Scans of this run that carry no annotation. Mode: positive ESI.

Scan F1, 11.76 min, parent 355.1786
211.0719/5.4|300.3128/21.9|301.3119/5.4|339.1822/5.5|353.1568/7.2|353.3451/5.9|355.1788/100.0

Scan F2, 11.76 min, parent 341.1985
147.0953/3.7|204.0439/5.4|296.3138/4.8|297.1516/3.7|339.1851/23.6|341.1983/100.0

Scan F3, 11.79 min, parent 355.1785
150.0360/5.1|181.0625/9.8|300.3197/4.8|339.1926/5.8|353.1356/6.8|355.1781/100.0

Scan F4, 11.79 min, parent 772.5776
104.0762/24.9|123.0182/2.3|125.1045/2.1|132.0749/7.5|163.9828/8.8|184.0524/5.9|195.0776/2.2|307.2900/2.3|329.2385/2.3|347.2506/2.7|371.2516/2.3|377.2276/2.5|463.2216/3.9|633.5155/4.3|634.5262/3.9|711.4771/4.5|731.5025/13.5|732.5106/5.2|769.6064/12.7|770.4206/2.6|770.5977/8.1|772.5750/100.0

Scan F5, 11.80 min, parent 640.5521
84.9947/16.0|85.0670/3.8|97.0698/4.5|99.0140/6.6|117.0320/4.0|123.0128/3.7|151.1216/3.8|157.0241/3.9|177.1419/6.4|195.1555/9.2|236.1090/3.7|241.1275/3.6|261.0918/5.2|267.2506/4.7|285.2728/3.5|295.1766/7.3|297.1936/29.6|298.1881/4.3|311.1280/4.0|637.5256/6.9|638.5368/42.5|640.5518/100.0

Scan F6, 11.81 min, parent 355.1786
179.0823/6.0|230.1217/8.2|339.1708/5.6|353.1461/12.2|355.1782/100.0

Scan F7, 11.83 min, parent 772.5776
97.0680/2.8|104.0759/19.7|120.9373/4.3|121.0704/2.2|132.0754/8.1|163.9844/11.0|178.0888/2.2|184.0521/8.7|307.2919/3.7|371.2516/2.1|463.2210/2.3|611.5488/2.5|633.5259/3.3|634.5215/2.5|645.5054/3.1|712.4821/2.5|717.5338/2.3|731.5004/11.8|732.5092/5.6|769.6122/12.0|770.6186/9.4|772.5768/100.0

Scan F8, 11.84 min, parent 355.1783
148.9543/5.8|155.8361/4.7|223.0707/7.8|295.1342/6.5|310.3339/4.8|353.1570/9.6|353.2397/4.5|355.1791/100.0

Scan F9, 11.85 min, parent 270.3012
69.0329/2.0|85.0697/1.9|102.0969/5.0|105.0396/2.0|170.1674/2.3|184.1857/3.6|186.2002/32.8|187.2067/2.5|226.2346/23.3|227.2385/2.2|254.2311/2.3|268.2485/6.3|270.3006/100.0

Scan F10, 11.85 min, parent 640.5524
81.0349/3.1|84.9949/7.1|99.0152/3.4|123.0148/3.0|144.0794/5.6|151.1234/2.6|177.1409/4.1|195.1572/4.0|237.0928/4.8|267.2595/3.6|295.1770/3.7|297.1934/13.1|298.1982/3.3|303.2742/2.9|309.1228/3.8|311.2823/3.4|355.1876/3.1|637.3447/6.1|638.3706/2.8|638.5394/37.3|638.6021/5.1|640.5498/100.0

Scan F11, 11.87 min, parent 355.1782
123.0131/3.8|165.0447/3.9|187.0168/5.1|217.0671/3.8|287.1415/4.1|294.0668/3.8|337.1684/3.9|353.1585/14.3|355.1783/100.0

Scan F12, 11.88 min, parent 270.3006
83.0504/5.4|102.1007/2.0|128.1157/2.3|170.1675/2.1|184.1842/5.5|186.1998/29.6|187.2042/3.7|204.0386/2.0|226.2343/12.6|227.2359/1.9|254.2326/3.5|268.2503/5.1|270.3012/100.0

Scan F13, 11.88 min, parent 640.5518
81.0361/2.4|84.9945/4.8|97.0693/2.3|144.0745/2.7|177.1398/3.9|195.1533/4.8|275.1086/2.9|285.2711/2.2|292.1277/2.0|293.1237/2.5|295.1381/2.2|295.1762/2.8|297.1925/13.3|311.1288/3.8|337.1545/2.3|369.1908/2.2|377.2192/2.3|405.1404/2.1|637.3787/2.9|637.5372/9.4|638.5356/22.3|640.5535/100.0

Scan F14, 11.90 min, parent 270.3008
83.0508/3.0|100.0847/2.1|102.0970/5.1|128.1169/1.8|131.0580/2.1|156.1456/2.0|159.1687/2.0|170.1703/2.1|186.2009/26.1|187.2022/6.1|226.2356/25.5|227.2368/2.8|230.1228/3.3|254.2321/2.1|268.2491/2.3|270.3000/100.0

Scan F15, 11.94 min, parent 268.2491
84.0605/10.0|102.0966/23.2|123.0872/10.9|186.2008/87.3|226.2362/100.0|227.2372/39.1|268.2503/23.1

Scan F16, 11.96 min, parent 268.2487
107.0547/8.4|121.0741/9.0|184.1826/9.5|186.1983/31.2|226.2343/100.0|266.1352/8.3|268.2502/12.3

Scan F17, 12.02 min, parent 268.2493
83.0531/14.4|97.0672/10.2|102.0945/8.6|153.1389/10.8|156.1516/8.1|186.2006/72.4|226.2341/100.0|227.2344/11.4|266.2329/8.1|268.2469/25.7

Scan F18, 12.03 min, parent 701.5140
293.1228/100.0|294.1254/15.3|701.5136/81.0

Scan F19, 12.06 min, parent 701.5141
293.1234/100.0|294.1271/14.6|701.5140/89.3

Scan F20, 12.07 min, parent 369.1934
123.0116/6.5|179.0450/7.0|237.0945/13.1|238.0380/5.4|245.1019/5.5|300.3085/6.1|301.1713/6.6|337.1607/6.2|339.1815/7.5|367.1719/5.2|369.1954/100.0

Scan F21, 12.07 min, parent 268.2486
83.0542/11.6|100.0817/15.4|142.1339/7.7|186.2012/66.1|226.2348/100.0|227.2391/12.9|268.2450/17.7

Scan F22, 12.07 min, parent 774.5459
104.0762/42.4|120.9369/29.7|121.0739/7.1|132.0745/12.1|145.9715/9.1|163.9849/53.8|178.0862/7.8|184.0518/32.1|203.1587/6.9|226.9330/6.3|307.2866/19.8|414.2671/10.2|463.2154/23.9|611.5371/9.4|633.5209/43.7|634.5267/22.6|651.5321/6.7|731.5039/91.6|732.5062/55.3|733.5101/10.0|771.6240/39.7|772.5766/100.0

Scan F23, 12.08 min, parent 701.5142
293.1230/100.0|294.1259/20.2|701.5130/84.9

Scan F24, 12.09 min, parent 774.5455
104.0765/25.6|120.9381/21.1|132.0743/10.3|145.9731/12.8|163.9856/70.4|184.0509/20.3|307.2888/15.0|463.2174/22.2|464.2163/8.9|611.5413/11.8|612.5362/6.0|633.5228/44.0|634.5261/20.5|635.5235/8.5|651.5273/10.2|718.5328/6.7|731.5004/100.0|732.5031/49.8|733.5179/20.0|771.6199/27.5|772.5740/78.2|774.5503/90.2

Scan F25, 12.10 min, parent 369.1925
101.0391/5.7|123.0134/7.7|179.0862/9.8|193.0651/6.3|233.1010/5.9|237.0938/9.0|311.1672/8.2|367.1788/5.3|367.2103/14.5|369.1938/100.0

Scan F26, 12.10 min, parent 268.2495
69.0357/8.6|83.0517/26.0|85.0693/7.2|95.0516/9.3|97.0696/11.2|127.0107/6.5|142.1331/10.2|170.1680/9.3|184.1826/6.6|186.1999/61.8|187.2038/9.8|226.2373/100.0|227.2398/17.5|268.2484/18.7

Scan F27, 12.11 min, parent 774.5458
97.0332/6.2|104.0774/13.2|120.9373/26.7|132.0742/7.7|145.9715/6.7|163.9844/65.5|184.0519/29.4|307.2869/18.7|414.2740/6.2|445.2633/8.4|463.2153/19.2|464.2207/7.5|611.5395/6.5|633.5243/38.5|634.5274/18.2|651.5325/6.5|731.5019/81.3|732.5027/44.1|733.5130/7.7|771.6199/14.4|772.5762/54.1|774.5449/100.0

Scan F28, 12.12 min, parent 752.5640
81.0349/4.4|93.0387/5.0|95.0538/4.6|117.0412/4.2|119.0580/5.7|121.0729/5.3|133.0736/6.0|135.0905/5.3|171.0938/6.6|203.1595/12.6|294.3031/9.6|307.2880/13.9|321.3046/4.7|361.2646/100.0|362.2701/28.1|363.2688/4.5|392.2839/29.1|393.2893/9.4|466.3264/4.6|611.5419/12.4|612.5416/6.0|749.5743/7.9

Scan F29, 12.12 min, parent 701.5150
84.9954/5.5|149.1087/5.3|226.9361/8.1|293.1228/100.0|294.1271/17.0|317.1593/16.1|698.5906/6.2|699.5331/15.9|701.5139/88.1

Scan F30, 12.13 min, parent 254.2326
83.0515/8.6|84.0573/6.3|97.0706/4.6|109.0713/7.4|123.0868/6.5|142.1358/7.1|156.1512/5.2|212.2177/100.0|213.2192/13.6|254.2318/26.9

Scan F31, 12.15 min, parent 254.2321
69.0354/9.0|83.0521/14.9|95.0544/7.9|97.0705/7.1|100.0809/5.0|109.0713/7.4|125.1046/6.1|128.1155/9.2|137.1067/6.0|142.1335/8.5|156.1513/5.9|157.0494/5.8|182.1695/4.9|210.2029/5.7|212.2180/100.0|213.2188/13.0|254.2333/36.9

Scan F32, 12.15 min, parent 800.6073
104.0769/15.5|132.0749/7.8|167.9565/4.5|178.0849/2.4|184.0515/37.1|185.0547/6.4|185.9691/4.2|361.2614/2.2|371.2414/1.9|796.5274/7.9|797.5312/41.9|797.6453/9.7|798.5328/17.8|798.5923/7.4|798.6516/11.3|800.6082/100.0

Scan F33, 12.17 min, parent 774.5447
104.0762/10.1|120.9376/26.5|132.0758/7.9|145.9715/10.8|163.9847/64.9|184.0518/100.0|185.0533/5.9|307.2867/18.7|308.2929/5.4|445.2664/8.9|463.2171/19.3|464.2190/7.1|611.5406/7.0|633.5218/40.5|634.5259/18.1|651.5356/5.6|731.4999/98.0|732.5013/42.5|733.5046/8.9|771.6216/5.7|772.5752/39.4|774.5463/82.8

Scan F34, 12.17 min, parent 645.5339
262.2389/21.0|263.2428/4.5|264.2536/70.5|265.2567/16.7|280.2500/39.2|281.2525/8.1|500.4785/39.2|501.4819/16.3|502.4949/98.8|503.4973/41.3|504.5009/8.0|518.4904/39.5|519.4938/13.5|520.5051/100.0|521.5099/38.5|522.5147/9.4|627.5217/4.7

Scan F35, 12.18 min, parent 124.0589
80.0161/9.3|83.0268/38.1|84.0248/7.4|95.0279/5.0|106.0336/8.1|107.0301/15.9|122.0675/6.6|124.0598/100.0

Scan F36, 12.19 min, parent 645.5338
121.0730/4.4|135.0903/5.5|256.2481/4.5|262.2377/28.8|263.2402/6.3|264.2539/79.7|265.2575/17.1|280.2503/38.8|281.2538/6.6|500.4799/39.4|501.4822/15.7|502.4950/100.0|503.4976/35.9|504.5026/5.7|518.4898/36.1|519.4940/13.1|520.5056/97.4|521.5081/39.3|522.5153/6.2|627.5208/4.7

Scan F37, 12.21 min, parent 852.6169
85.0683/5.8|158.9400/5.6|183.1908/4.0|184.0518/28.2|200.9331/7.6|226.9337/33.6|253.2756/4.2|310.9170/7.4|327.3162/4.3|362.9148/6.6|378.9053/9.1|428.3099/7.9|430.9080/4.5|446.8955/4.2|665.5824/5.1|667.6031/100.0|668.6050/55.6|669.6092/11.9|689.4959/4.3

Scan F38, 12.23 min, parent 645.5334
95.0531/4.5|97.0698/4.3|121.0731/5.1|256.2468/4.4|262.2378/29.0|263.2400/6.5|264.2541/70.8|265.2568/17.8|280.2501/40.6|281.2531/6.6|500.4789/46.9|501.4819/18.6|502.4943/94.8|503.4989/38.1|504.5036/7.0|518.4904/54.2|519.4926/15.5|520.5053/100.0|521.5095/38.4|522.5110/6.6|627.5229/6.6

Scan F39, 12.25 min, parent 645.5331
83.0519/4.5|121.0726/6.4|126.0042/4.6|135.0901/4.0|256.2477/6.1|262.2382/34.1|263.2429/8.8|264.2542/84.7|265.2571/15.4|280.2497/43.6|281.2537/8.1|500.4798/53.1|501.4824/21.6|502.4937/93.8|503.4979/37.5|504.5015/6.3|518.4893/53.4|519.4934/22.3|520.5060/100.0|521.5094/37.1|522.5139/6.2|627.5266/4.1

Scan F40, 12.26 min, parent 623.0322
289.9305/4.2|329.9442/3.6|331.9444/8.5|351.9493/5.4|373.9542/3.9|393.9637/14.8|413.9704/8.0|415.9661/11.2|455.9823/13.4|457.9791/4.9|475.9897/14.8|477.9857/28.4|540.0036/77.3|541.0071/9.3|558.0150/27.1|623.0323/100.0

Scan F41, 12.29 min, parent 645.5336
107.0560/4.4|256.2465/6.5|262.2375/48.3|263.2412/9.2|264.2539/78.6|265.2562/13.3|280.2498/42.2|281.2522/9.1|500.4792/61.6|501.4815/31.0|502.4952/96.4|503.4978/44.7|504.4995/8.4|518.4908/64.0|519.4930/20.1|520.5054/100.0|521.5084/38.0|522.5119/9.5|627.5256/4.9

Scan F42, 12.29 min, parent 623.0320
289.9304/4.7|331.9438/9.7|351.9507/7.5|393.9628/16.9|413.9699/10.5|415.9652/10.1|455.9823/16.6|457.9773/4.2|475.9884/17.6|477.9841/31.2|540.0043/82.0|541.0068/9.9|558.0142/29.6|623.0321/100.0

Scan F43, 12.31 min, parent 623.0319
289.9318/6.2|331.9439/7.4|351.9518/5.7|393.9638/16.7|413.9706/10.5|415.9642/9.6|455.9840/13.3|457.9793/6.0|475.9898/15.3|477.9851/26.9|540.0035/86.3|541.0075/9.5|558.0146/26.7|623.0328/100.0

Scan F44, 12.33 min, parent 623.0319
289.9304/4.9|331.9444/9.3|351.9505/4.2|353.9463/3.9|373.9585/4.1|393.9638/16.1|413.9709/9.4|415.9643/9.3|455.9828/15.3|457.9769/3.9|475.9904/16.1|477.9849/30.4|540.0038/80.7|541.0068/10.7|558.0136/25.4|623.0314/100.0

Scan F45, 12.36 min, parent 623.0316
269.9234/3.9|289.9291/4.6|331.9434/6.0|333.9388/4.0|351.9499/6.2|353.9441/3.9|393.9628/14.5|413.9697/7.9|415.9650/8.9|455.9828/12.3|457.9769/4.2|475.9894/14.2|477.9857/30.2|478.9812/3.8|540.0041/76.2|541.0054/9.1|558.0140/23.7|623.0315/100.0

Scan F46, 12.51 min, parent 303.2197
81.0351/37.1|93.0374/50.4|95.0172/40.4|105.0396/49.8|107.0549/57.4|109.0347/63.3|119.0567/54.7|121.0733/50.6|131.0570/37.9|133.0741/100.0|135.0900/33.1|145.0749/82.7|147.0923/54.3|149.0708/42.0|157.0768/56.9|159.0927/57.6|171.0946/57.5|173.1107/36.6|175.0905/84.4|187.1259/40.1|227.1624/36.0|285.2072/40.3

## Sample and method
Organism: Sarcophyton trocheliophorum
Mass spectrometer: maXis
Run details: latitude and longitude as deposited: 7.54 N, 134.47 E; extract: dichloromethane-methanol (1:1); method: C18 reverse phase, ESI positive, maXis; material: soft coral tissue, dried
Project: Sarcophyton coral samples from Palau
